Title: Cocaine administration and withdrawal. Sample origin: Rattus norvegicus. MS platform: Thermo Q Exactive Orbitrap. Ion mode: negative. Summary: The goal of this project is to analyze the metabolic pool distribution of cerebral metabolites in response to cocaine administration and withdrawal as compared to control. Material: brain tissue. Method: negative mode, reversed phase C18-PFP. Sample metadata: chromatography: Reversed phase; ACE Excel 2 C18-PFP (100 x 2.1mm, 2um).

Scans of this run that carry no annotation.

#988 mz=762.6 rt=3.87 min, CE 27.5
peakList = [(746.9, 100), (747.6, 57), (743.7, 54), (751.3, 47), (739.9, 38), (744.4, 32), (739.3, 26), (742.4, 24), (750.3, 22), (736.8, 11), (735.4, 9), (732.2, 9), (731.3, 6), (745.7, 5), (734.5, 3), (726.7, 3), (723.8, 3), (741.5, 3)]

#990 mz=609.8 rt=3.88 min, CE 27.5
peakList = [(596.7, 100), (597.6, 65), (594.0, 44), (600.1, 38), (594.8, 38), (591.7, 33), (590.8, 27), (588.1, 17), (560.3, 9), (589.6, 8), (598.5, 8), (550.7, 7), (563.7, 7), (585.4, 6), (593.1, 5), (423.4, 4), (583.7, 4), (577.2, 3), (556.2, 3), (579.5, 3), (551.4, 3), (316.9, 3)]

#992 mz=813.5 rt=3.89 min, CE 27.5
peakList = [(801.3, 100), (796.8, 51), (797.9, 24), (746.1, 22), (750.7, 17), (754.0, 15), (753.4, 13), (793.9, 12), (799.5, 10), (793.0, 9), (758.0, 8), (798.6, 8), (802.1, 7), (785.6, 6), (790.5, 4), (794.8, 4), (743.2, 4), (781.3, 3), (734.2, 3), (741.4, 2)]

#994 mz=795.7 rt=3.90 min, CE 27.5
peakList = [(756.1, 100), (780.2, 52), (765.5, 35), (785.9, 34), (781.3, 31), (757.1, 29), (771.2, 24), (755.3, 24), (775.1, 23), (741.2, 18), (715.0, 17), (775.9, 12), (717.1, 11), (727.0, 11), (715.8, 11), (774.2, 9), (783.3, 9), (503.8, 8), (759.6, 8), (784.2, 7), (721.2, 7), (747.2, 7)]

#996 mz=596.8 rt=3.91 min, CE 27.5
peakList = [(585.9, 100), (578.4, 28), (585.0, 26), (581.5, 13), (563.6, 9), (580.2, 8), (577.1, 7), (423.4, 7), (556.1, 6), (574.2, 4), (573.6, 3), (552.4, 2)]

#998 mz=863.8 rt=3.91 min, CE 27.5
peakList = [(847.7, 100), (837.9, 56), (853.7, 55), (841.8, 32), (848.6, 26), (843.8, 26), (809.1, 14), (803.5, 10), (799.3, 10), (849.5, 10), (810.1, 10), (819.3, 9), (780.2, 8), (852.3, 8), (844.7, 8), (842.7, 8), (845.8, 8), (851.6, 7), (764.2, 7), (838.9, 7), (832.3, 6), (798.0, 5)]

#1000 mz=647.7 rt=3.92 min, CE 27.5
peakList = [(635.7, 100), (614.3, 28), (628.1, 19), (631.1, 19), (628.8, 15), (606.7, 13), (609.9, 12), (631.8, 12), (599.6, 8), (618.2, 7), (632.5, 6), (634.3, 6), (607.5, 6), (615.3, 5), (624.1, 4), (602.5, 4), (587.9, 4), (610.5, 3), (618.9, 3), (626.3, 3), (608.5, 3), (638.5, 3)]

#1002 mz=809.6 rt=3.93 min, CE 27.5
peakList = [(794.1, 100), (789.6, 11), (798.4, 5), (725.9, 5), (790.4, 3), (795.4, 3), (786.5, 3), (785.6, 3), (484.4, 2), (717.1, 2), (796.2, 2)]

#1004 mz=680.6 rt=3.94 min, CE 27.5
peakList = [(669.3, 100), (661.9, 10), (665.0, 3), (668.6, 2)]

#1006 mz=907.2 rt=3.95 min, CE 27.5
peakList = [(891.4, 100), (897.0, 62), (892.3, 57), (887.0, 27), (876.5, 25), (897.7, 24), (882.6, 18), (895.2, 18), (883.4, 15), (885.1, 13), (890.7, 11), (881.9, 11), (886.0, 11), (893.2, 10), (349.1, 8), (880.9, 7), (872.7, 6), (866.8, 6), (870.3, 6), (888.0, 5), (808.2, 5), (804.5, 4)]

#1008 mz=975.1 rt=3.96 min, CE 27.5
peakList = [(959.3, 100), (958.6, 88), (964.7, 85), (955.4, 41), (953.2, 31), (965.4, 25), (954.6, 21), (960.1, 14), (349.2, 13), (948.8, 13), (957.1, 9), (963.2, 9), (956.3, 8), (912.9, 7), (894.6, 7), (949.5, 7), (962.3, 6), (863.8, 6), (908.4, 5), (943.2, 4), (928.2, 4), (803.6, 4)]

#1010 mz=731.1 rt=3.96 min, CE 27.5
peakList = [(675.6, 100), (668.1, 32), (716.3, 15), (671.2, 14), (714.7, 12), (719.4, 6), (718.8, 6), (716.9, 5), (561.9, 5), (220.1, 4), (672.1, 4), (711.5, 4), (687.1, 3), (720.3, 3), (519.0, 3), (686.4, 2)]

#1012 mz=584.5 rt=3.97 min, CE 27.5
peakList = [(572.7, 100), (575.0, 24), (574.0, 9), (567.1, 7), (569.0, 5), (565.9, 4), (562.1, 3), (540.6, 3), (535.4, 3), (470.0, 3), (534.4, 3), (575.9, 3), (539.0, 2)]

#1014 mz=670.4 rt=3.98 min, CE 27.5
peakList = [(637.3, 100), (657.1, 67), (654.7, 57), (658.4, 53), (643.5, 49), (660.5, 27), (634.2, 19), (626.2, 14), (636.3, 13), (628.7, 12), (631.8, 11), (618.1, 11), (639.8, 10), (614.6, 9), (651.5, 8), (655.9, 7), (625.0, 7), (366.9, 7), (482.3, 7), (581.1, 6), (539.7, 6), (609.3, 5)]

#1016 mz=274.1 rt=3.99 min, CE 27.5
peakList = [(230.1, 100), (231.2, 15), (200.1, 6)]

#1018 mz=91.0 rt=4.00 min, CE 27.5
peakList = [(90.9, 100), (71.0, 6), (59.0, 4), (88.9, 4)]

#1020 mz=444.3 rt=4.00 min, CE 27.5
peakList = [(400.2, 100), (426.2, 93), (315.2, 54), (314.2, 38), (401.3, 26), (225.0, 24), (427.2, 23), (128.0, 16), (146.1, 13), (316.3, 13), (425.2, 11), (382.3, 11), (181.0, 8), (304.3, 4), (356.3, 4), (271.1, 4), (329.2, 4), (297.2, 3), (194.0, 3), (147.0, 2), (309.0, 2), (338.2, 2)]

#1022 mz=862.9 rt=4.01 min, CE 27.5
peakList = [(818.5, 100), (850.6, 24), (839.2, 14), (788.1, 13), (766.1, 13), (840.0, 13), (844.6, 12), (812.4, 12), (845.3, 11), (836.3, 11), (841.8, 9), (496.4, 8), (487.1, 7), (840.9, 6), (817.5, 6), (846.9, 5), (488.1, 5), (806.3, 5), (803.7, 4), (766.9, 4), (851.6, 4), (824.1, 3)]

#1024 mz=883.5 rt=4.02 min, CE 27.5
peakList = [(752.4, 100), (753.4, 39), (632.5, 5), (673.5, 4), (708.4, 4), (536.4, 3)]

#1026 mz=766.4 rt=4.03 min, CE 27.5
peakList = [(751.6, 100), (741.7, 92), (745.9, 90), (756.3, 87), (735.5, 57), (725.8, 44), (750.4, 41), (729.6, 26), (752.3, 25), (736.3, 22), (687.4, 19), (697.6, 16), (712.0, 16), (731.5, 15), (744.4, 12), (746.8, 10), (707.6, 10), (745.1, 8), (739.6, 8), (757.2, 7), (726.7, 7), (701.2, 6)]

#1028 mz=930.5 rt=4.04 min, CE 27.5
peakList = [(886.1, 100), (889.8, 46), (912.5, 44), (887.0, 34), (918.6, 33), (487.5, 22), (908.7, 18), (890.6, 18), (879.9, 16), (472.4, 13), (908.0, 12), (880.5, 12), (914.6, 10), (843.1, 9), (876.0, 8), (909.5, 7), (915.7, 6), (874.3, 5), (881.1, 5), (481.4, 5), (838.0, 5), (903.5, 5)]

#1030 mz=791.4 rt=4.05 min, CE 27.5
peakList = [(776.5, 100), (779.9, 18), (779.2, 13), (768.8, 12), (771.7, 12), (769.4, 11), (761.4, 8), (774.6, 8), (764.4, 7), (775.3, 4), (759.6, 4), (772.4, 3), (773.2, 2)]

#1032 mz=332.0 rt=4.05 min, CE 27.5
peakList = [(245.2, 100), (211.1, 13), (119.9, 3), (313.2, 3), (167.2, 3), (286.9, 2)]

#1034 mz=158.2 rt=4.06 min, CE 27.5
peakList = [(158.2, 100), (157.1, 4)]

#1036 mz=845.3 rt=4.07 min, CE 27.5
peakList = [(833.0, 100), (828.8, 94), (830.0, 59), (825.5, 38), (782.6, 32), (778.2, 29), (830.8, 27), (826.3, 20), (785.7, 19), (790.0, 18), (818.0, 16), (833.7, 15), (777.6, 15), (775.3, 14), (776.4, 9), (784.8, 8), (683.2, 5), (768.0, 5), (814.0, 5), (779.0, 5), (834.7, 4), (826.9, 4)]

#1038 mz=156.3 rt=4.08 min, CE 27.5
peakList = [(156.2, 100), (101.1, 1), (139.1, 1), (124.9, 1), (84.9, 1), (129.1, 1), (113.0, 1), (112.1, 1), (58.9, 1), (111.0, 1), (82.1, 1)]

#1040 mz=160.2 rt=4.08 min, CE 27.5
peakList = [(159.1, 100), (160.2, 15)]

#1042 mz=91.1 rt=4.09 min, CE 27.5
peakList = [(90.9, 100), (71.0, 8), (59.0, 4), (88.8, 3)]

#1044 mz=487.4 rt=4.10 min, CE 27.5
peakList = [(469.4, 100), (166.9, 37), (470.3, 31), (443.4, 27), (324.2, 26), (468.3, 24), (448.2, 18), (428.1, 15), (477.8, 14), (465.0, 11), (168.1, 9), (442.0, 8), (456.2, 8), (418.8, 7), (440.9, 7), (359.9, 7), (460.5, 6), (323.3, 6), (246.0, 6), (444.4, 5), (400.3, 5), (369.3, 4)]

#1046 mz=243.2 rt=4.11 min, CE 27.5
peakList = [(78.9, 100), (225.1, 5)]

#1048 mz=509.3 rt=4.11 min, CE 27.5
peakList = [(491.2, 100), (389.3, 33), (492.3, 32), (473.3, 12), (390.3, 8), (474.2, 4)]

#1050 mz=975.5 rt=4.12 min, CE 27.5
peakList = [(487.3, 100), (567.2, 36)]

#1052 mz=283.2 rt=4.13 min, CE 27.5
peakList = [(221.2, 100), (265.1, 67), (222.2, 14), (266.1, 11)]

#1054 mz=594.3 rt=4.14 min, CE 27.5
peakList = [(576.2, 100), (496.3, 56), (514.3, 32), (577.2, 28), (497.3, 14), (515.4, 10)]

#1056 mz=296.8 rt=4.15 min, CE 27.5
peakList = [(200.0, 100), (222.1, 27), (201.1, 9), (281.2, 9), (253.3, 7), (266.4, 4), (254.3, 3), (223.2, 3), (279.2, 2), (268.1, 2), (213.1, 2)]

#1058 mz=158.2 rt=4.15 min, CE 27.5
peakList = [(158.1, 100), (113.0, 2), (139.0, 2), (113.9, 1), (101.1, 1)]

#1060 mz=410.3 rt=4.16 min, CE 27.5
peakList = [(392.2, 100), (281.1, 84), (128.0, 17), (393.3, 15), (282.2, 12), (366.4, 12), (367.4, 3)]

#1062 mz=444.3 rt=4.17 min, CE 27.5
peakList = [(426.1, 100), (315.2, 60), (400.2, 53), (127.9, 36), (146.0, 33), (314.3, 23), (271.3, 21), (427.3, 16), (401.3, 13), (354.2, 7), (316.3, 6), (382.2, 4), (272.2, 3), (194.0, 3), (414.4, 2), (253.3, 2), (147.0, 2)]

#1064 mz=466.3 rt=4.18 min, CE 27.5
peakList = [(448.2, 100), (168.0, 98), (299.3, 50), (422.2, 32), (449.2, 26), (379.3, 14), (300.1, 14), (421.5, 6), (378.4, 6), (404.3, 6), (433.2, 6), (360.3, 6), (169.0, 5), (376.1, 4), (150.0, 4), (267.3, 3), (276.1, 3), (423.2, 3), (380.5, 3), (337.0, 3), (247.1, 2), (436.2, 2)]

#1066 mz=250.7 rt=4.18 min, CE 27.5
peakList = [(96.9, 100), (206.8, 35), (189.0, 14), (206.1, 14), (233.0, 12), (208.2, 12), (179.0, 11), (222.7, 9), (78.9, 8), (205.2, 6), (165.1, 6), (220.1, 6), (251.1, 5), (223.7, 5), (177.0, 4), (241.6, 4), (187.0, 4), (235.2, 3), (148.1, 3), (192.1, 3), (190.0, 3), (217.4, 3)]

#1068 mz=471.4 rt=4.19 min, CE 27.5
peakList = [(396.3, 100), (427.4, 62), (352.3, 56), (409.2, 53), (453.4, 46), (356.3, 27), (397.4, 22), (339.2, 14), (428.4, 13), (410.3, 11), (357.4, 11), (454.4, 11), (353.3, 11), (414.4, 8), (426.6, 5), (321.1, 4), (391.3, 3), (415.5, 3), (340.2, 3), (365.5, 2), (277.2, 2)]

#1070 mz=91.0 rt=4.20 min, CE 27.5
peakList = [(91.0, 100), (71.0, 11), (59.0, 6), (88.9, 4)]

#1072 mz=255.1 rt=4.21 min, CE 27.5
peakList = [(237.1, 100), (255.3, 50), (211.1, 46), (236.3, 34), (196.4, 19), (210.1, 18), (227.4, 12), (140.9, 12), (223.0, 11), (240.1, 11), (237.8, 10), (224.2, 9), (193.2, 8), (191.7, 7), (186.8, 7), (136.9, 6), (222.1, 6), (209.0, 6), (182.0, 5), (197.2, 5), (241.1, 4), (225.3, 4)]

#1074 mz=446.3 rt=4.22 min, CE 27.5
peakList = [(428.1, 100), (402.3, 42), (128.0, 21), (273.3, 19), (429.3, 19), (403.4, 12), (317.2, 12), (145.9, 8), (401.3, 5), (274.3, 4), (316.4, 3), (384.3, 3), (129.0, 3), (407.0, 2), (318.2, 2)]

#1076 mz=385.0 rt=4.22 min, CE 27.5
peakList = [(305.1, 100), (306.2, 18), (367.0, 3), (341.0, 2)]

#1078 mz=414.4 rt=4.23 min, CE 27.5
peakList = [(396.3, 100), (339.3, 91), (352.3, 57), (370.3, 46), (397.3, 24), (340.2, 21), (321.3, 15), (277.2, 14), (353.4, 13), (371.4, 10), (357.3, 8), (278.2, 4), (358.4, 4), (334.4, 3), (378.3, 3), (323.3, 2), (322.2, 2)]

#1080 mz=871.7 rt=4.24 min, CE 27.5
peakList = [(855.6, 100), (861.6, 89), (851.6, 61), (852.3, 60), (849.7, 59), (845.9, 56), (772.3, 47), (788.3, 46), (856.4, 39), (854.6, 34), (781.9, 30), (798.3, 26), (857.5, 25), (827.6, 25), (862.4, 24), (776.1, 22), (823.9, 17), (687.3, 15), (853.3, 12), (818.0, 12), (841.3, 11), (845.2, 10)]

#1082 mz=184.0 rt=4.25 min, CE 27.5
peakList = [(165.1, 100), (139.0, 99), (89.1, 75), (166.1, 23), (153.0, 16), (109.0, 15), (101.2, 15), (69.1, 14), (88.5, 12), (140.0, 10), (92.9, 9), (141.0, 8), (155.1, 8), (150.6, 7), (125.9, 7), (99.1, 6), (121.1, 6), (156.0, 5), (167.0, 5), (136.9, 4), (132.2, 4), (113.0, 4)]

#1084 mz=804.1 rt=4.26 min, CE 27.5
peakList = [(789.4, 100), (779.5, 77), (783.6, 61), (763.5, 50), (794.0, 43), (773.6, 40), (780.2, 22), (788.0, 21), (790.3, 20), (773.0, 15), (769.5, 14), (735.3, 13), (784.4, 12), (724.9, 11), (774.4, 8), (767.2, 8), (768.1, 8), (782.3, 6), (749.8, 6), (744.8, 6), (778.4, 5), (777.4, 4)]

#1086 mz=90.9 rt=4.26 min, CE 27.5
peakList = [(91.0, 100), (70.9, 6), (59.0, 5), (88.9, 2)]

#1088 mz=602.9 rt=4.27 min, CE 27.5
peakList = [(591.9, 100)]

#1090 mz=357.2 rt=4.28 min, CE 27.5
peakList = [(339.2, 100), (321.2, 24), (340.2, 20), (277.4, 16), (322.3, 5), (278.3, 3)]

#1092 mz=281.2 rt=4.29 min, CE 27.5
peakList = [(263.1, 100)]

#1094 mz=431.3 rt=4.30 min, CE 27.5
peakList = [(159.9, 100), (304.1, 40), (160.9, 16), (387.1, 11), (412.1, 10), (385.9, 9), (414.1, 9), (413.1, 7), (399.2, 7), (288.1, 7), (388.3, 5), (391.2, 5), (214.0, 4), (268.6, 4), (245.1, 3), (363.2, 3), (408.8, 3), (368.1, 3), (259.7, 3), (165.2, 3), (415.2, 3), (374.6, 2)]

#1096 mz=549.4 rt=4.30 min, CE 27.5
peakList = [(463.4, 100), (487.4, 76), (531.5, 53), (464.4, 25), (488.3, 21), (532.4, 16), (530.9, 5), (505.6, 3), (233.2, 2)]

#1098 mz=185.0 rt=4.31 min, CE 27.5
peakList = [(167.0, 100), (185.1, 29), (141.0, 24), (140.1, 21), (89.0, 16), (139.2, 12), (96.7, 9), (153.0, 6), (166.0, 4), (123.0, 4), (114.9, 3), (157.0, 3), (121.2, 3)]

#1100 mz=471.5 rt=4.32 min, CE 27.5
peakList = [(396.3, 100), (453.4, 45), (427.4, 36), (409.3, 34), (352.3, 29), (397.4, 20), (410.4, 14), (356.3, 12), (454.4, 11), (339.4, 11), (428.4, 11), (357.4, 10), (353.3, 6), (414.3, 6), (425.9, 5), (321.2, 4), (334.4, 4), (378.3, 4), (277.3, 3), (408.6, 3), (431.0, 3), (415.2, 3)]

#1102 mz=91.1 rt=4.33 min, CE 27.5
peakList = [(90.9, 100), (70.9, 10), (58.9, 7), (88.8, 3)]

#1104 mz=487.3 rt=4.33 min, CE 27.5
peakList = [(361.2, 100), (468.2, 79), (383.3, 74), (442.0, 68), (443.0, 67), (469.1, 63), (345.4, 35), (452.2, 33), (289.1, 27), (450.3, 22), (470.1, 21), (454.3, 18), (440.1, 16), (455.3, 16), (425.2, 14), (464.4, 13), (424.2, 13), (381.1, 13), (362.3, 12), (430.4, 12), (276.5, 11), (429.2, 11)]

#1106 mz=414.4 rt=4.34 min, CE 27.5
peakList = [(396.3, 100), (339.2, 64), (352.2, 56), (370.3, 48), (397.4, 30), (277.3, 15), (353.3, 13), (321.2, 13), (371.3, 13), (340.3, 13), (357.4, 8), (355.1, 5), (322.3, 5), (395.1, 4), (334.0, 3), (378.4, 3), (282.1, 3), (294.2, 2), (325.2, 2), (335.4, 2), (390.7, 2)]

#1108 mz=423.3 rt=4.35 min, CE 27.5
peakList = [(405.2, 100), (153.9, 69), (378.0, 52), (379.1, 47), (407.2, 32), (404.0, 23), (406.2, 20), (334.2, 19), (307.1, 19), (266.2, 18), (358.8, 18), (354.1, 17), (382.4, 14), (380.2, 12), (361.0, 12), (218.9, 11), (322.3, 10), (326.1, 10), (352.2, 10), (295.5, 9), (265.4, 8), (167.1, 7)]

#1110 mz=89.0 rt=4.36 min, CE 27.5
peakList = [(88.9, 100)]

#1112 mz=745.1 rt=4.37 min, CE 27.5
peakList = [(735.2, 100), (734.6, 63), (709.8, 9), (699.7, 7), (728.9, 5), (697.9, 5), (703.6, 5), (729.8, 5), (695.7, 4), (697.0, 4), (491.1, 4), (736.0, 4), (724.1, 3), (609.5, 3), (727.2, 3), (665.8, 2)]
